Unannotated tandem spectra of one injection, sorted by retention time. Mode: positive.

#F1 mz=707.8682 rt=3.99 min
strong (>30%): 707.8699 640.3177 583.7789 576.2982 562.3254 477.2517 415.2542 413.2331 231.1715
medium (5-30%): 649.3317 640.8198 584.2805 424.2083 416.2592 414.2407 348.1933 295.1617 217.1154

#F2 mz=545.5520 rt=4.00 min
strong (>30%): 543.2123 542.7156 516.3135 486.6698 471.2690 451.2648 350.2154 343.1863 237.1348 186.1261 166.0618 159.0932 129.1032
medium (5-30%): 543.7139 517.3112 372.2016 220.1065 201.1269

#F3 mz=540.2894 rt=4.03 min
strong (>30%): 263.1386 201.1237 173.1283
medium (5-30%): 540.2870 453.2495 438.2277 383.2248 325.1496 297.1545 277.1229 264.1427 249.1226 231.1110 212.1045 174.1332 166.0859 129.1037 120.0837

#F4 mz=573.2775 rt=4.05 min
strong (>30%): 463.2036 330.1271 290.1707 283.1391 212.1023 203.1390 159.0785 132.1035
medium (5-30%): 465.2447 461.1715 396.2221 385.1701 368.2295 331.1314 272.1586 254.1499 215.1001 187.1076

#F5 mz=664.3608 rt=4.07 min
strong (>30%): 557.3750 415.2599 245.0749
medium (5-30%): 664.3552 662.7440 662.3841 661.4017 658.2681 606.3210 549.7833 485.2211 428.2443 416.2566 344.1432 251.1068 246.0752 215.1412 86.1001

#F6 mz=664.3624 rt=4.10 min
strong (>30%): 664.3636 605.8223 557.3755 344.1434 245.0761
medium (5-30%): 662.5383 658.2676 606.3213 587.2292 558.3737 549.7838 549.2787 542.3258 493.2389 492.7376 401.1653 246.0794 217.0823

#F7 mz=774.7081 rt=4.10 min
strong (>30%): 774.7087
medium (5-30%): 771.3492 640.2574 493.1891
weak (<5%): 772.9136 772.4208 772.3646 771.4169 641.2725 613.2683 568.2850 494.1960 484.2796 475.7505 439.7312 364.1485 229.1516 159.0916

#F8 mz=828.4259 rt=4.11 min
strong (>30%): 828.4314 826.5089 825.5086 486.2528
medium (5-30%): 826.4279 826.3810 826.0145 825.9549 798.3268 736.4617 714.3630 624.3852 623.3761 600.3528 599.3342 487.2569 397.2023 263.1370

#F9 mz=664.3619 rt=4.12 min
strong (>30%): 664.3579 557.3737 245.0753 217.0825
medium (5-30%): 606.3232 605.8236 591.8152 587.2244 558.3775 549.7770 549.2754 542.3351 493.2416 492.7410 401.1681 344.1455 246.0818 231.1685

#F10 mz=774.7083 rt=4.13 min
strong (>30%): 774.7117
medium (5-30%): 772.6846 772.4130 771.3649 759.3516 696.3542 695.3571 640.2595 568.2681 549.2778 503.7561 493.1920 440.2368 276.1298 245.1859 229.1503 215.1348 159.0915

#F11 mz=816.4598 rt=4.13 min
strong (>30%): 816.4553 614.3259 596.3171
medium (5-30%): 728.4135 727.4095 709.4053 699.4086 615.3288 586.3326 517.2983 501.2422 483.2272 428.2472 410.2374 315.1640 300.1685 297.1537 272.1752

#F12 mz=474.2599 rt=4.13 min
strong (>30%): 392.1823 326.1673 292.2005 280.1433 278.1512 254.1729 253.1649 243.1161 231.1704 217.1410 216.1235 215.1217 201.1259 197.1056 136.0775 129.1057 120.0831 86.0991

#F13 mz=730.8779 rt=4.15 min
strong (>30%): 730.8792 571.3462 372.1842 202.0802 187.1449
medium (5-30%): 728.9102 727.3763 699.4019 504.2795 415.2533 344.1943 263.1368 260.1017 259.1032 229.1525 215.1368 159.0907 120.0808

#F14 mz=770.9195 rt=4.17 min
strong (>30%): 770.9175
medium (5-30%): 761.9073 741.4976 713.3826 712.8779 712.3773 670.4645 656.3389 655.8344 599.2982 558.3798 557.3764 557.2532 529.2599 458.1827 231.1671 214.1174 186.1235

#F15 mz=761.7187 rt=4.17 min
strong (>30%): 761.7178
medium (5-30%): 759.4367 758.4976 758.3615 741.5075 728.6784 691.0142 681.3897 670.6280 627.3708 614.3241 518.2529 427.3030 375.2047 229.1522 221.0968 136.0741 120.0823

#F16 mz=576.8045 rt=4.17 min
strong (>30%): 576.7978 564.3120 362.2053 247.1404 245.1280 219.1507 120.0817
medium (5-30%): 565.3141 476.2047 363.2088 300.1568 263.1416 248.1438 229.1535 220.1540 217.1335 185.1308 86.0989

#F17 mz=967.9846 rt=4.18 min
strong (>30%): 967.9752 964.8857 964.5505
medium (5-30%): 965.4616 965.2169 964.9415 964.7499 963.9804 963.8618 949.1571 932.4576 876.7690 861.1238 855.4095 854.5028 732.0760 458.2433 295.1462

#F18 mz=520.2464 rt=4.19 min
strong (>30%): 237.1225
medium (5-30%): 400.1591 382.1861 285.1336 265.1179 263.1380 257.1385 238.1257 235.1167 207.1233 136.0774 120.0839 110.0739
weak (<5%): 497.2065 383.1885 283.1435 192.1024 166.0636

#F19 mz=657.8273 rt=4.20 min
strong (>30%): 413.2346 233.1651 213.1574 207.1124 120.0834
medium (5-30%): 549.2946 548.7856 527.3141 526.3193 300.1550 261.1581 246.1405 239.1003 234.1665 231.1664 193.1013 185.1651 86.0990

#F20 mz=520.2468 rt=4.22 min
strong (>30%): 263.1374 237.1221
medium (5-30%): 485.2377 400.1601 382.1852 285.1349 283.1426 265.1176 264.1408 257.1384 245.1248 238.1245 235.1183 193.0978 166.0637 136.0772 120.0827 110.0734

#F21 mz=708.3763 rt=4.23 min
strong (>30%): 708.3745
medium (5-30%): 706.8755 706.6469 706.3386 705.4012 702.4337 700.8763 684.3562 677.8607 585.3600 428.2198 326.2395 263.1332 215.1384 200.1391 187.1428 173.1311 156.0817

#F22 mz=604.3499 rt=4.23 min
strong (>30%): 604.3494 322.1399 229.1530
medium (5-30%): 591.3482 490.2891 433.7355 387.2143 341.2213 328.1865 323.1384 304.1301 263.1407 263.1025 230.1546 229.1278 187.1443 120.0833 86.0981

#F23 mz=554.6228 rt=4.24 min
strong (>30%): 276.1329 230.0759 120.0850
medium (5-30%): 517.3123 433.2177 389.2157 388.1839 343.1623 315.1632 277.1358 259.1051 230.1583 229.1581 229.1152 213.1612 202.0857 184.0725 166.0858

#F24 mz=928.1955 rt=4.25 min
strong (>30%): 928.1939 632.3361
medium (5-30%): 926.4701 926.4266 925.5231 925.4623 924.4766 924.0237 865.8410 817.0258 494.9401 415.2178 399.4242 279.1324 267.1512 229.1526 196.0632 155.0849

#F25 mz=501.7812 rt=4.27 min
strong (>30%): 373.1880 297.1527 203.1383 159.0933
medium (5-30%): 486.2757 483.2294 428.2457 410.2379 374.1829 357.1905 315.1638 300.1699 272.1741 227.1752 201.1220 187.1107 156.0813 86.1014

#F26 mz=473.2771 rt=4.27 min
strong (>30%): 215.1217
medium (5-30%): 243.1175 227.1744 172.0778 102.0391 86.1012
weak (<5%): 435.2020 351.1593 334.1326 291.1572 260.9556 235.1195 216.1254 182.0510 166.0642 144.0876 120.0845 103.0374

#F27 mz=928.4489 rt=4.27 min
strong (>30%): 928.4406
medium (5-30%): 926.5024 926.4096 925.9751 925.4685 924.1873 917.7047 843.3687 742.7684 725.8917 670.3897 669.3873 643.8323 639.5219 632.3250 453.2059 229.1624 86.1009

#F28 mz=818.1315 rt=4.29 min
strong (>30%): 818.1259 814.1094
medium (5-30%): 814.7585 814.4116 813.8793 770.9292 762.4088 761.9081 710.6685 705.8821 684.3655 557.2147 300.1703 251.1509 215.1376 187.1480 185.0892 120.0796

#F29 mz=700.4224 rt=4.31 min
strong (>30%): 700.4170 584.3512 583.3397 471.2639 470.2579 426.2013 359.2298 342.2017 242.1482 229.1151
medium (5-30%): 566.3156 457.2383 453.2337 355.2358 341.2178 245.1292 237.1231 86.0997

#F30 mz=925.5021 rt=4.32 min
strong (>30%): 923.0140 922.0070
medium (5-30%): 925.4907
weak (<5%): 923.4534 922.7935 922.4712 921.9119 921.1712 868.9739 843.6247 788.3309 643.9658 557.3282 507.2862 506.6154 280.1386 279.1300 187.1192

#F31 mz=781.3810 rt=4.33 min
strong (>30%): 519.2449 406.1590 259.0943
medium (5-30%): 781.3770 650.2788 520.2492 501.2346 491.2494 473.2435 408.1632 407.1641 388.1473 263.1433 261.1556 233.1645 229.1569 120.0830 110.0734

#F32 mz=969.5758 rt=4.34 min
strong (>30%): 969.5750 743.4003 547.2808
medium (5-30%): 967.5048 966.5073 941.0189 928.8813 756.3377 744.4006 729.3875 643.2515 573.2252 548.2855 486.2370 430.2021 366.2051 365.2136 316.1637

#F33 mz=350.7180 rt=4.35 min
strong (>30%): 201.1241 160.0438 114.0395 106.0685
medium (5-30%): 305.0852 259.0748 242.1482 229.1186 213.0685 202.1240 201.0645 189.0688 185.0704 164.0694 161.0468 145.0762 87.0304 86.0998

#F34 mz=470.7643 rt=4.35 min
strong (>30%): 243.1169 231.1688 215.1221
medium (5-30%): 356.2018 267.1159 245.1865 227.1806 225.1234 216.1253 200.1830 199.1805 197.1348 172.0827 144.0857 86.0989
weak (<5%): 417.2679 237.1293 155.1212

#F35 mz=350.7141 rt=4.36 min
strong (>30%): 201.1237 160.0439 114.0394 106.0684
medium (5-30%): 333.0899 259.0744 242.1529 229.1186 213.0678 202.1268 201.0666 189.0704 164.0723 161.0489 146.0596 118.0913 118.0683 86.1004

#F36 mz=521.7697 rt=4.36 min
strong (>30%): 120.0838
medium (5-30%): 513.2747 512.7643 512.2809 417.2561 396.1930 388.7001 360.1567 295.1496 267.1375 264.1412 263.1392 261.1594 249.1226 244.1227 233.1659 200.1082 121.0811

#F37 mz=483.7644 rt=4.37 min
strong (>30%): 483.7638 446.2599 259.1805 248.1614 112.1146
medium (5-30%): 447.2580 374.2039 338.1007 287.1735 260.1857 245.0993 244.1078 231.1813 199.1106 181.0994 147.1122 146.0977 120.0846

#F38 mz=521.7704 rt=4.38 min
strong (>30%): 120.0827
medium (5-30%): 513.2665 512.7615 418.2626 417.2590 389.2588 360.1553 326.1865 314.1524 300.1891 267.1307 249.1216 229.1542 217.1401 136.0782 121.0861 86.0990
weak (<5%): 102.0594

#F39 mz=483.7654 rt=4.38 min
strong (>30%): 259.1775
medium (5-30%): 483.7707 447.2616 446.2549 418.1780 356.1970 287.1717 248.1640 217.1517 213.0860 207.1087 147.1098 146.0976 139.0892 131.0952 120.0839 112.1152 104.0551

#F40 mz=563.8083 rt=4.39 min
strong (>30%): 548.2833 476.2691 430.2057 397.2417 379.2383 375.6943 312.1574 302.1678 251.1505 223.1575 187.1069 185.1677 173.1278 120.0845 110.0764
medium (5-30%): 549.2831 351.7048 201.1234

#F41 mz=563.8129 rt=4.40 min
strong (>30%): 397.2480 379.2332 373.2345 351.6962 312.1538 302.1690 223.1558 215.1353 205.1185 129.1045 120.0829 86.1002
medium (5-30%): 485.9352 425.2415 254.1604 237.1285 225.1301 173.1282

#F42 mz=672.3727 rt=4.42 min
strong (>30%): 672.3741
medium (5-30%): 669.3519 654.3683 641.8438 616.3463 615.8434 557.8021 557.2888 528.2932 499.2388 481.2746 446.2639 427.2510 404.2128 294.1425 173.1270 130.0691 129.1038

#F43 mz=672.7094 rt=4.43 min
strong (>30%): 672.7106
medium (5-30%): 655.3596 654.3533 566.3073 553.3093 527.7916 384.2204 173.1320
weak (<5%): 615.8345 591.3063 525.2861 515.7762 481.7655 472.2617 338.1772 244.1290 226.1232 120.0823

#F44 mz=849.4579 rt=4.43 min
strong (>30%): 849.4569 574.2863
medium (5-30%): 845.9442 815.4614 807.9909 791.4048 784.3912 725.3914 688.3802 687.3803 678.3330 672.3767 671.2964 625.3979 575.2889 475.2650 300.1958 213.1566

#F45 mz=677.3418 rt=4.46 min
strong (>30%): 677.3386 448.2154 349.1484 202.0829 120.0836
medium (5-30%): 673.7055 669.3396 668.8315 577.2969 576.7994 565.3207 564.3082 350.1479 321.1526 304.1259 288.1966 184.0730 174.0878

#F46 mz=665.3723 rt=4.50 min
strong (>30%): 591.3455 201.1240 173.1294
medium (5-30%): 665.3685 659.6942 592.3519 589.3011 588.7976 579.7941 443.2552 429.2862 428.2816 332.1582 312.1504 229.1188 212.1048 169.0996 136.0786

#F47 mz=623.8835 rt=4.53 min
strong (>30%): 622.0283
medium (5-30%): 408.2256 295.1470 247.1109 229.1591 215.1545 187.1452 185.1718 159.0927 120.0833
weak (<5%): 548.8464 507.2908 443.2587 247.1456 229.1203 201.1180 155.0822 101.0726

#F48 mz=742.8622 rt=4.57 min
strong (>30%): 742.8621
medium (5-30%): 741.1382 740.6959 734.3552 733.8584 677.8229 620.8189 579.2566 564.3045 480.1942 462.1777 435.1639 417.2440 333.1314 288.2010 258.1089 246.0925 202.0813

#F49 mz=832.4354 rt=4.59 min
strong (>30%): 832.4341
medium (5-30%): 829.8948 828.9035 826.2042 805.2120 788.7422 754.4359 705.4119 701.4248 655.3495 598.3339 565.2783 499.2456 443.2076 417.7097 344.1498 229.1553 132.1030

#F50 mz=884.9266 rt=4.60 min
strong (>30%): 884.9213 363.1486
medium (5-30%): 883.1597 882.5020 882.3882 875.0349 843.3575 832.9194 832.4081 823.8759 796.8785 705.3499 703.8464 626.2841 448.2207 349.1541 258.1028 177.0895

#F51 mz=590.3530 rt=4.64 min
strong (>30%): 442.2642 342.2015 341.2151 325.1871 229.1183 228.1325 212.1013 201.1236
medium (5-30%): 510.2809 509.2646 443.2693 441.2700 440.2827 425.2397 397.2327 314.2084 200.1396 86.1009

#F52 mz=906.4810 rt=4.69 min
strong (>30%): 906.4783 834.4213 682.3591
medium (5-30%): 904.4374 861.4744 860.9674 835.4242 811.4391 762.4141 656.3282 655.3637 654.3698 598.3149 486.2316 417.7133 313.1881 229.1526 173.0901

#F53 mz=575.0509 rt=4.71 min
strong (>30%): 575.0492 559.2981 559.0454 448.2365 447.2272 310.1740 266.1578 261.1252 249.1198 233.1301 231.0973 203.1091 129.1049 120.0836 110.0726
medium (5-30%): 301.1302 234.1334 169.1352

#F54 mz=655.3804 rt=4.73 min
strong (>30%): 572.3262 571.3261 509.2687 472.2577 458.2417 443.2686 442.2664 359.1725 246.0903
medium (5-30%): 622.3538 554.2983 543.3328 473.2608 444.2637 440.2886 360.1787 325.1830 212.1033

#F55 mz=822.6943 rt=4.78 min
strong (>30%): 822.6890 417.7131 251.1518
medium (5-30%): 818.9548 818.1921 769.4243 768.4288 744.7290 706.3706 656.3448 655.3528 554.2977 467.2575 346.1936 252.1515 223.1592 129.1054 120.0824

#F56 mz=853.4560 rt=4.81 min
strong (>30%): 853.4630 680.3647
medium (5-30%): 794.9156 794.4107 757.9189 737.8847 737.4427 737.3962 736.9042 702.0919 681.3738 671.8627 671.3538 624.3103 615.3020 346.1936 229.1164 201.1174

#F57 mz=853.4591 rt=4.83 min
strong (>30%): 853.4590 851.7940 794.9068 794.4214 736.8994 680.8943 680.3592 671.8434 671.3609 655.3622 615.3240 347.1992 346.1931
medium (5-30%): 851.2521 661.3483 597.3192 295.1654 233.1136

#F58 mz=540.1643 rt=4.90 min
strong (>30%): 540.1625 449.1909
medium (5-30%): 455.2061 450.1982 417.1671 411.1491 410.1443 394.1470 385.1216 379.1601 364.1378 350.1603 348.1434 276.1349 243.0767 215.1360 129.1028 110.0752

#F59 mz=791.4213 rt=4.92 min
strong (>30%): 791.4211 605.5508
medium (5-30%): 789.7419 789.6323 787.4118 786.9243 761.9127 757.1578 719.3627 670.8776 663.7169 663.3729 607.5572 606.5627 245.1263 221.1116 120.0697
weak (<5%): 746.6023

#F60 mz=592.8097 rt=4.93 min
strong (>30%): 217.1371
medium (5-30%): 592.8038 536.2945 534.2749 512.7581 429.2260 398.7054 397.2029 301.1299 245.1266 229.1625 227.1686 218.1394 215.1469 203.1033 172.1177 169.1308 102.0595

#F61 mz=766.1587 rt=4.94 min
strong (>30%): 766.1593
medium (5-30%): 761.4154 736.6337 670.3671 312.1903 267.1373 215.1350 161.0937 136.0769 129.1039
weak (<5%): 762.2469 761.9178 732.6412 680.3419 227.1004 217.1344 121.0890 120.0680

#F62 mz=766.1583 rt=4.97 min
strong (>30%): 766.1575
medium (5-30%): 761.6379 760.3862 679.3762 663.6971 313.1958 312.1874 215.1380 161.0956
weak (<5%): 764.3837 748.9088 736.6498 699.6212 615.3316 267.1293 243.1068 120.0812 101.0775

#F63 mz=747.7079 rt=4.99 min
strong (>30%): 747.7056 246.0906
medium (5-30%): 742.3752 742.0300 741.7131 704.3601 703.3702 660.8644 579.2527 561.2388 522.3017 480.1940 462.1815 435.1656 333.1194 315.1056 247.0928 104.0561

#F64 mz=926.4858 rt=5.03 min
strong (>30%): 923.0089 922.0115
medium (5-30%): 924.8915 924.2418 924.0104 923.9219 923.5408 901.6432 836.4406 835.9360 829.6320 828.8810 799.1768 690.3943 675.8883 538.2354 447.2167 244.1539

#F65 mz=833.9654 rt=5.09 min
strong (>30%): 833.9623 563.3222 450.2347 322.1401 229.1588
medium (5-30%): 832.2156 832.0585 831.7844 775.5055 745.0823 719.1927 564.3306 502.7502 469.3311 391.1740 312.1771 234.1244 187.1446

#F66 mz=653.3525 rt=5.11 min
strong (>30%): 653.3519 648.8463 637.5961 312.1905 261.1242 233.1329 86.1002
medium (5-30%): 637.8497 637.3507 637.1055 613.5854 602.8508 521.2717 315.1666 215.1409 169.1340 132.1036 129.1023

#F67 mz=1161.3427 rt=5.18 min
strong (>30%): 403.1808 302.1326
medium (5-30%): 1009.4427 793.4316 776.3712 775.3286 491.2171 490.2115 404.1876 401.1977 303.1333
weak (<5%): 1148.4233 1141.6896 1086.4375 1008.7285 848.1241 603.3021 298.2434

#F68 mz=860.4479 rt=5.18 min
strong (>30%): 860.4360 852.4335 851.9336 851.4368 778.4042 777.9069 494.2588 381.1743 267.1316
medium (5-30%): 778.9071 727.3794 670.3517 614.3342 604.8219 549.2646 495.2574 477.2444 382.1765

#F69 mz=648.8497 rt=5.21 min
strong (>30%): 648.8518 312.1927 217.1366
medium (5-30%): 645.1846 626.6411 623.3727 619.3621 604.8444 586.2928 585.2775 579.9066 522.2687 379.1984 245.1366 215.1413 202.0836 187.1470 129.1024

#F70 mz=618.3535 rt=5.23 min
strong (>30%): 390.1957 234.1245 231.1712 185.1667
medium (5-30%): 586.5237 520.2207 519.2194 518.2568 503.9344 503.7721 503.2616 472.2637 344.2556 326.2464 262.1171 214.1623 213.1634 199.1802

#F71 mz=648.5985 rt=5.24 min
strong (>30%): 217.1364
medium (5-30%): 645.0911 644.5884 626.3629 531.7659 512.2852 247.1351 246.1313 245.1284 243.1440 231.0974 229.1531 218.1365 216.1409 203.1037 187.1435 104.0606 86.0989

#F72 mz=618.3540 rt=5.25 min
strong (>30%): 519.2143 518.2512 503.2727 502.1964 405.1709 344.2496 234.1238 231.1667 213.1611 132.1042 120.0831 86.1005
medium (5-30%): 618.3600 447.2365 390.1723 377.1806 207.1222 185.1635

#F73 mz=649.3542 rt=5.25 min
strong (>30%): 245.1286 229.1562 217.1369 172.1161
medium (5-30%): 649.3528 633.1050 626.3458 598.3817 588.0687 569.3027 473.2205 462.2664 337.1011 315.1660 218.1391 201.1222 129.1021 86.0989

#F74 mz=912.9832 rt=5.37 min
strong (>30%): 868.9610 868.4583 864.4862 778.4193 777.9184 670.3662 453.2300 253.1164
medium (5-30%): 869.4496 786.9200 778.9281 721.8817 687.3671 686.8766 566.3174 286.1730 188.1046 136.0776

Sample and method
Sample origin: Homo sapiens
Mass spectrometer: maXis
Material: sputum
Clinical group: cystic fibrosis
Method: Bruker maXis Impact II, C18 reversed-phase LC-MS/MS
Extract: ethyl acetate and methanol
Dataset: Longitudinal CF Sputum Samples
Accession: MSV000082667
